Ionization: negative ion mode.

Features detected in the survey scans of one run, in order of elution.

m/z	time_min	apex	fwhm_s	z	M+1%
100.933	4.12	5.1e0	4	-	-
481.051	4.13	2.3e1	2	-	-
477.047	4.14	3.1e1	8	-	-
551.176	4.14	3.7e1	4	-	-
693.072	4.14	2.9e1	4	-	-
683.066	4.15	5.1e0	5	-	-
134.986	4.17	1.1e1	5	-	-
178.974	4.17	8.1e0	5	-	-
118.996	4.18	5.1e0	6	-	-
729.238	4.19	2.3e1	4	-	-
372.045	4.19	1.8e1	3	-	-
115.918	4.19	8.5e0	5	-	-
133.011	4.20	1.6e1	3	-	-
163.038	4.20	1.1e1	2	-	-
551.167	4.21	4.9e1	4	-	-
635.256	4.22	2.7e1	3	-	-
667.207	4.22	1.2e1	3	-	-
491.156	4.22	8.1e0	5	-	-
769.200	4.23	3.0e1	3	-	-
777.261	4.25	2.6e1	3	-	-
650.070	4.25	5.1e0	5	-	-
202.050	4.26	3.8e1	3	-	-
405.152	4.26	3.4e1	3	-	-
744.027	4.26	2.5e1	3	-	-
743.048	4.26	1.3e1	2	-	-
722.064	4.26	5.1e0	4	-	-
467.013	4.27	4.5e1	4	-	-
160.037	4.27	4.3e1	3	-	-
385.110	4.27	3.2e1	5	-	-
1190.307	4.27	3.0e1	3	-	-
101.022	4.28	3.8e1	4	-	-
492.106	4.28	2.5e1	4	-	-
277.126	4.28	2.3e1	4	-	-
335.039	4.29	3.9e1	4	-	-
610.140	4.29	2.1e1	3	-	-
611.163	4.29	1.0e1	6	-	-
421.043	4.30	3.4e1	4	-	-
785.208	4.30	2.7e1	4	-	-
113.025	4.30	1.9e1	4	-	-
665.209	4.30	6.1e0	4	-	-
